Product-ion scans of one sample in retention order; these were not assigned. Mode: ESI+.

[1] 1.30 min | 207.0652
mz = { 55.0185,62.9484,79.0216,88.0369,115.0537,119.0849,121.0654,123.0441,133.0643,136.0518,137.0595,143.0490,147.0435,147.0804,148.0516,149.0606,151.0391,151.0752,161.0596,163.0390,165.0540,165.9583,174.9844,177.0547,179.0008,179.0702,184.9688,189.0548,192.0419,197.0121,207.0651 };
ab = { 1,1,1,1,1,1,1,18,1,1,1,4,5,1,1,1,1,13,12,3,2,1,1,1,1,15,7,2,6,1,100 };

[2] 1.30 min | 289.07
mz = { 95.0497,111.0079,123.0442,124.0478,135.0439,139.0389,145.0286,149.0598,151.0390,159.0438,163.0388,164.0415,167.0342,187.0390,197.0604,203.1062,205.0496,225.0551,243.0657,245.0441 };
ab = { 2,1,100,3,3,32,4,1,5,2,38,2,2,6,2,1,8,2,2,6 };

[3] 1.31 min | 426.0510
mz = { 55.9353,139.0390,161.0600,163.0387,194.9743,205.9656,212.9839,217.9899,222.9691,223.9765,224.9806,229.0509,233.0430,237.9558,238.9599,241.9869,246.9924,247.0607,247.9956,259.0599,265.0033,269.3300,271.0600,288.0088,289.0712,297.9922,301.9873,314.9950,316.0017,325.9880,334.0133,343.9977,345.0013 };
ab = { 2,7,2,18,6,5,1,7,3,38,1,9,2,55,2,26,100,2,3,11,12,1,2,2,7,2,2,24,11,2,3,74,7 };

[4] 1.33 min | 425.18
mz = { 203.0529,205.9657,223.9768,237.9560,241.9869,246.9926,263.1258,265.0030,314.9952,316.0030,325.9893,334.0132,343.9579,343.9978,395.1674,425.1784 };
ab = { 2,1,6,7,3,13,1,2,3,2,1,1,1,11,1,100 };

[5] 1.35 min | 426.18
mz = { 163.0396,203.0532,217.9888,223.9768,237.9556,241.9866,246.9924,247.9954,263.1273,314.9948,316.0043,334.0132,343.9977,345.0020,395.1671,426.1819 };
ab = { 2,7,1,9,14,5,24,2,1,6,3,2,20,2,3,100 };

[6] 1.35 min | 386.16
mz = { 70.0657,71.0690,123.0442,147.0441,165.0546,177.0546,178.0580,207.0648,234.1123,329.1021,330.1047 };
ab = { 100,7,8,4,7,60,11,1,2,6,3 };

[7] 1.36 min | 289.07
mz = { 83.0129,95.0498,123.0442,124.0466,135.0441,139.0389,145.0282,151.0388,159.0441,163.0389,164.0424,187.0391,197.0595,203.1070,205.0497,243.0655,245.0439,271.0594 };
ab = { 1,2,100,3,2,26,4,5,2,40,1,6,2,1,8,2,6,1 };

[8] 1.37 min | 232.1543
mz = { 55.0549,64.9858,69.0704,73.0653,83.0497,96.0812,101.0601,114.0915,115.0757,115.0950,132.1019,214.1436,215.1472 };
ab = { 5,2,3,1,3,4,5,100,3,4,17,28,2 };

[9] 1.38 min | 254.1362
mz = { 54.9126,63.9559,79.0212,84.8893,84.9937,105.8490,105.8865,128.1715,132.9611,148.9559,150.9711,153.0184,176.9512,194.0242,208.7585,208.9371,254.1361 };
ab = { 4,67,4,4,4,4,4,4,26,9,7,26,7,4,5,4,100 };

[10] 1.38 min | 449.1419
mz = { 65.0507,65.0543,175.1475,295.6788,449.1413 };
ab = { 11,12,3,3,100 };

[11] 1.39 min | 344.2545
mz = { 69.0704,89.0602,96.0811,101.0599,113.1075,114.0915,115.0950,131.1180,195.1492,214.1438,227.1753,228.1592,237.9573,244.2019,314.9947,326.2440,327.2265 };
ab = { 2,4,6,1,2,100,3,20,2,3,33,14,3,13,4,13,13 };

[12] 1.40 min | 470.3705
mz = { 69.0704,96.0812,97.0653,113.1077,114.0916,115.0952,131.1180,208.1804,209.1649,210.1485,210.1682,226.1915,227.1754,228.1593,228.1791,244.2020,245.2055,322.2488,323.2554,339.2754,340.2592,341.2608,357.2861,358.2899,435.3333,452.3597,453.3441,454.3460,470.3704 };
ab = { 3,23,2,8,100,3,21,2,48,3,3,21,86,12,6,45,4,36,3,14,41,4,53,7,6,21,27,5,52 };

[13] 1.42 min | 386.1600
mz = { 70.0657,71.0690,123.0442,147.0441,165.0547,166.0582,177.0546,178.0579,207.0652,234.1127,329.1019,330.1053 };
ab = { 100,7,8,3,7,1,58,11,2,3,6,2 };

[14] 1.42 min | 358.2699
mz = { 69.0705,79.0546,96.0811,97.0650,113.1077,114.0552,114.0915,115.0754,115.0950,131.1179,132.1019,209.1646,210.1117,214.1434,226.1920,227.1753,228.1592,229.1623,244.2012,245.1858,246.1892,322.2479,340.2594,341.2425,342.2474,358.2702 };
ab = { 3,2,9,2,3,2,100,2,3,6,12,10,2,2,1,36,58,2,2,29,2,5,11,15,2,18 };

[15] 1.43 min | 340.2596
mz = { 64.9899,69.0704,70.8990,79.0548,96.0812,97.0652,97.0844,113.1076,114.0915,115.0758,115.0946,139.0389,139.0747,150.9509,172.8829,179.1068,189.0913,208.1809,209.1649,210.1681,217.0855,226.1906,227.1753,228.1590,228.1797,233.1171,322.2484,323.2524,340.2560 };
ab = { 9,13,1,2,77,5,2,33,100,6,5,3,2,2,1,6,2,2,94,6,5,12,53,9,1,1,31,2,56 };

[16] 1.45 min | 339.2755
mz = { 64.0683,64.0722,69.0705,96.0811,113.1076,114.0915,131.1180,179.1067,209.1647,226.1909,227.1754,227.1973,322.2494,339.2754 };
ab = { 1,4,1,11,2,28,2,3,7,3,13,1,1,100 };

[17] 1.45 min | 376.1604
mz = { 64.0920,109.0651,127.0389,137.0598,139.0753,145.0495,149.0599,149.0963,151.1116,155.0703,161.0961,163.0754,165.0544,165.0910,173.0963,175.0757,177.0545,177.0906,179.1067,180.1148,181.1223,189.0910,191.1066,193.0859,199.0755,205.1220,207.1016,217.0860,221.1172,231.1011,235.0965,249.1120,263.0916,281.1024,295.1176,296.1190 };
ab = { 12,21,8,27,8,92,11,11,15,70,11,14,15,9,11,15,8,8,15,9,13,24,12,17,9,10,40,28,13,9,19,13,28,11,100,8 };

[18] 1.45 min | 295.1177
mz = { 87.0083,105.0702,119.0859,121.0651,123.0806,133.1014,135.0806,139.0755,145.1010,147.0805,149.0962,151.0758,151.1118,161.0960,163.0755,165.0547,165.0911,166.0977,173.0967,175.0756,175.1115,177.1275,179.0707,179.1066,180.1143,181.1224,183.0653,189.0911,193.0862,193.1221,203.1068,205.1225,207.1017,217.0862,221.1172,295.1177 };
ab = { 6,8,6,11,7,7,10,37,6,8,8,6,91,13,11,100,11,5,7,9,10,6,11,20,5,23,6,28,5,6,10,5,73,5,19,28 };

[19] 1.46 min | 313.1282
mz = { 59.0498,105.0701,109.0648,121.0649,123.0807,133.0649,135.0806,139.0757,145.1013,147.0804,148.0518,149.0601,149.0961,161.0598,161.0959,163.0754,163.1117,173.0962,175.0754,177.0547,177.0910,177.1274,179.1066,180.1143,189.0910,191.0704,191.1065,199.0750,201.0907,203.1065,205.1226,207.1018,217.0860,219.1016,221.1175,231.1027 };
ab = { 19,25,18,27,18,30,35,21,65,22,20,24,53,18,32,76,53,71,32,40,31,21,46,71,69,30,88,18,23,21,26,38,54,100,21,18 };

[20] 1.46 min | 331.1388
mz = { 64.0664,64.0702,81.0704,105.0702,109.0649,111.0443,133.1016,137.0598,139.0755,145.0497,145.1014,147.0802,149.0598,149.0957,151.1121,155.0704,161.0962,163.0753,165.0547,165.0909,171.0808,173.0958,175.0752,177.0913,179.1072,180.1142,181.1227,189.0912,191.0698,193.0851,199.0755,203.0704,207.1014,217.0862,231.1016,295.1172 };
ab = { 18,20,13,17,43,13,22,33,16,100,13,23,12,24,32,49,25,24,34,26,16,18,33,14,24,13,11,37,13,18,13,16,56,38,12,23 };

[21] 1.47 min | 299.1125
mz = { 81.0703,85.0288,85.0651,91.0545,95.0494,99.0443,109.0651,111.0443,121.0648,127.0390,127.0757,137.0597,139.0390,145.0495,149.0597,149.0963,153.0183,155.0702,161.0961,165.0909,167.0341,173.0961,175.0754,177.0544,177.0912,178.0989,189.0912,191.1067,193.0863,207.1016,217.0857,219.1014,235.0970,245.0807,263.0919,299.1125 };
ab = { 22,7,9,6,17,7,70,20,7,25,13,67,8,69,9,9,9,52,10,7,7,9,8,6,17,19,16,7,13,6,19,12,12,7,12,100 };

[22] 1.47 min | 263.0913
mz = { 69.0341,81.0704,91.0547,95.0496,105.0703,107.0858,109.0650,119.0857,121.0651,131.0853,133.0648,133.1011,137.0598,143.0855,145.1011,147.0804,148.0883,149.0963,159.0805,161.0961,165.0909,171.0802,173.0961,175.0754,176.0791,177.0550,177.0911,179.0701,187.1119,189.0909,189.1273,191.1076,193.0860,199.0755,217.0862,219.1006 };
ab = { 8,6,7,8,12,9,9,25,13,12,14,8,15,11,21,52,59,13,18,33,9,14,16,100,9,8,12,7,10,25,8,7,27,8,18,7 };

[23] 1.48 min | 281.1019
mz = { 69.0704,81.0703,85.0289,93.0702,105.0702,107.0859,109.0652,119.0857,121.0650,121.1013,125.0598,127.0391,127.0758,131.0858,133.1009,135.0806,137.0597,137.0958,139.0392,147.0805,149.0962,153.0182,159.0805,161.0964,163.1119,165.0542,165.0909,175.0756,189.0911,189.1274,193.0861,217.0867,217.1221,235.0964,263.0912,263.1280 };
ab = { 17,40,16,23,19,21,99,20,35,47,18,37,29,29,24,21,95,23,20,48,30,100,29,35,22,17,30,40,46,31,44,49,32,25,24,19 };

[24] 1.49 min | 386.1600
mz = { 70.0658,71.0691,123.0442,147.0441,165.0547,177.0546,178.0584,207.0656,329.1017 };
ab = { 100,2,11,5,10,43,2,2,10 };

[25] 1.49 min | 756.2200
mz = { 62.9349,397.0900,398.0927,399.0920,403.4034,670.2252,692.2867,714.2228 };
ab = { 2,100,32,5,3,3,2,2 };

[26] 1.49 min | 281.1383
mz = { 81.0705,93.0704,105.0700,107.0856,109.0651,119.0858,121.0650,121.1015,127.0391,127.0755,131.0856,133.1011,137.0598,137.0958,147.0807,149.0960,153.0182,159.0805,161.0961,161.1321,163.1115,165.0547,173.1328,175.0753,177.0909,189.0904,189.1281,193.0861,199.1116,207.1021,217.0857,217.1212,235.0968,235.1322,263.1281,281.1380 };
ab = { 30,26,22,39,100,26,39,43,34,29,40,27,77,25,45,29,81,38,27,29,21,24,26,31,26,38,36,32,24,21,36,46,22,20,21,41 };

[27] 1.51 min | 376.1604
mz = { 95.0496,109.0651,111.0446,137.0595,139.0392,145.0495,149.0597,149.0965,151.1119,153.0546,155.0703,163.0755,165.0554,173.0963,175.0755,179.1068,180.1150,181.1221,189.0909,191.0705,191.1066,193.0864,199.0764,207.1013,217.0853,221.0806,221.1174,231.1017,235.0968,245.0806,249.1123,263.0919,277.1068,281.1020,295.1176,296.1212 };
ab = { 4,19,4,21,4,71,9,4,11,7,62,12,16,11,13,11,7,11,14,9,9,11,4,36,25,4,11,7,18,9,12,26,8,11,100,4 };

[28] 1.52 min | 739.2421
mz = { 136.9723,280.8994,287.0883,288.0919,305.9828,319.1154,337.1256,363.1036,381.1155,382.1186,416.2421,457.7378,496.0797,560.0309,718.6664 };
ab = { 1,1,40,2,1,25,3,3,100,9,2,1,2,2,2 };

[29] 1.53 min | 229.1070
mz = { 55.0184,61.0112,64.9571,64.9606,69.0338,79.0547,81.0703,93.0703,95.0495,95.0858,97.0649,105.0701,106.0738,107.0855,109.0649,121.0647,123.0805,133.0647,134.0678,135.0800,141.0546,144.9462,150.9504,151.0752,152.0784,153.0907,165.0909,166.0940,169.0858,179.0703,193.0858,197.0811,211.0964,221.0712,229.1066 };
ab = { 2,2,3,2,1,1,9,1,7,16,2,100,4,7,14,4,17,54,2,1,4,1,2,74,4,5,38,2,32,21,2,4,7,1,6 };

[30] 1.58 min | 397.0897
mz = { 65.9629,78.0312,114.0918,142.0396,266.1848,267.1862,268.1895,293.1898,318.0386,356.8926,378.2370,397.0912 };
ab = { 10,12,41,10,12,14,12,11,21,12,44,100 };

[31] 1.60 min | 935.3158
mz = { 185.0421,317.0991,371.1099,417.1555,433.1475,435.1623,447.1268,461.1421,462.1456,479.1528,480.1561 };
ab = { 4,3,8,5,2,2,1,24,3,100,12 };

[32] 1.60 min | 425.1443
mz = { 69.0340,75.0447,83.0496,111.0445,123.0442,135.0441,137.0593,145.0647,149.0592,153.0545,157.1012,161.0596,163.0387,173.0961,177.0543,183.0801,185.0963,189.0549,197.0962,199.0756,199.1119,201.0906,209.0964,211.1119,213.0913,223.0755,225.0914,227.1061,229.0864,237.0943,241.0861,243.1016,255.1012,265.0858,269.0808,283.0956 };
ab = { 69,46,38,100,40,47,33,31,37,41,35,44,46,30,39,33,68,32,52,31,28,48,44,41,78,29,53,38,39,44,72,31,48,37,39,33 };

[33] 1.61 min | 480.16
mz = { 163.2114,174.2215,180.8645,185.0419,217.0835,223.0562,229.8643,229.8847,241.0680,247.0941,317.1002,318.1028,319.0444,355.1539,371.1102,372.1132,373.1153,404.1367,417.1109,417.1525,418.1587,431.1316,433.1485,434.1496,435.1636,436.1649,448.1295,461.1417,462.1454,463.1503,480.1561 };
ab = { 2,2,2,27,2,2,2,3,4,2,11,2,14,2,49,17,2,2,7,10,4,2,17,7,3,2,2,100,45,3,53 };

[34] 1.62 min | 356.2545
mz = { 69.0705,85.0653,95.0493,96.0811,112.0760,113.0600,113.1075,114.0915,115.0757,115.0948,131.1179,166.1227,190.1224,207.1487,208.1332,225.1602,226.1914,227.1753,228.1591,244.2019,338.2440 };
ab = { 1,11,1,7,1,9,2,100,1,3,11,1,5,2,20,1,2,13,2,5,2 };

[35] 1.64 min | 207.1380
mz = { 67.0548,69.0342,81.0702,83.0496,85.0653,93.0703,95.0496,95.0859,96.0893,105.0701,107.0858,109.0651,109.1014,113.0599,119.0857,121.0650,121.1014,123.0806,123.1169,131.0856,133.1011,135.1167,137.0962,147.0803,147.1168,149.0961,150.0995,151.0755,161.1324,163.1114,165.1274,171.1167,174.1040,179.0703,189.1274,207.1379 };
ab = { 11,4,4,4,11,8,4,100,4,10,21,5,4,5,26,4,17,73,7,5,6,4,7,6,16,62,4,9,24,4,12,5,5,4,26,28 };

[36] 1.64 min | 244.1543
mz = { 85.0652,86.0686,96.0812,113.0599,114.0635,114.0915,115.0757,115.0951,132.1019 };
ab = { 70,2,2,45,1,100,1,4,17 };

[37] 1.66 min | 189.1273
mz = { 55.0549,67.0549,69.0341,69.0705,79.0217,79.0547,81.0702,91.0546,93.0701,95.0496,105.0702,107.0856,109.0650,119.0488,119.0856,121.0647,129.0699,131.0854,133.0648,133.1012,135.0803,143.0854,144.9471,145.1011,147.0803,147.1168,156.0933,159.0800,159.1169,160.0879,161.0960,161.1324,171.1166,174.1038,175.1071,189.1273 };
ab = { 2,3,9,1,1,1,4,1,3,2,12,4,1,1,26,1,1,7,4,11,3,5,5,3,18,23,10,1,1,3,9,26,20,26,1,100 };

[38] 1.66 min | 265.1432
mz = { 63.9757,69.0340,93.0702,95.0495,95.0858,105.0702,107.0858,109.0651,111.0442,119.0856,121.0287,121.0649,123.0805,131.0854,133.1012,135.0803,145.1010,147.0804,147.1164,157.1013,159.0806,159.1167,161.0963,165.0906,172.0876,173.0958,173.1320,175.0753,175.1116,183.1168,187.1115,189.1269,193.0860,199.1113,201.1275,203.1061 };
ab = { 26,34,37,42,21,44,25,24,34,59,20,38,30,33,20,77,30,49,18,23,45,54,48,41,21,28,30,100,43,19,41,19,21,20,36,21 };

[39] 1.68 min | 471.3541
mz = { 63.8966,63.9004,69.0705,79.0547,96.0811,113.1074,114.0915,115.0753,115.0950,132.1016,158.9965,208.1810,209.1647,210.1487,210.1684,226.1906,227.1752,228.1592,229.1628,245.1857,246.1892,305.1083,322.2485,323.1170,323.2516,340.2592,341.2422,342.2462,358.2697,359.2725,435.3345,436.3301,453.3434,454.3327,455.3307,471.3542 };
ab = { 4,5,4,1,25,9,100,4,3,10,1,2,42,4,3,7,56,85,8,50,3,1,28,3,3,28,43,4,58,7,4,1,34,12,1,50 };

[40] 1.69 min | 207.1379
mz = { 55.0549,67.0547,69.0342,69.0703,81.0705,83.0497,85.0651,93.0703,95.0859,105.0701,107.0858,109.0650,109.1015,119.0857,121.0650,121.1014,123.0805,133.0650,133.1010,135.0805,135.1166,137.0961,145.1010,147.0802,147.1168,149.0960,151.0752,161.0961,161.1323,163.1117,165.1271,171.1163,179.0703,184.9692,189.1271,207.1377 };
ab = { 13,19,15,14,19,19,12,29,97,60,57,33,28,81,13,46,92,11,41,28,13,70,11,23,100,75,42,14,93,15,19,21,23,21,67,99 };

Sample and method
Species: Euphorbiaceae
Acquired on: Q-Exactive Plus
Preparation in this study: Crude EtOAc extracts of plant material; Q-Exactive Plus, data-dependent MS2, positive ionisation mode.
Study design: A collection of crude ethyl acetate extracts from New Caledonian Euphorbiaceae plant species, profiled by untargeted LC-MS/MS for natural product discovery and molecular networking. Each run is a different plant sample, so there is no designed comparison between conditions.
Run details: setting: New Caledonia; material: plant crude extract; method: Q-Exactive Plus, ddMS2, positive mode; extract: ethyl acetate
Study: New Caledonian Euphorbiaceae part1
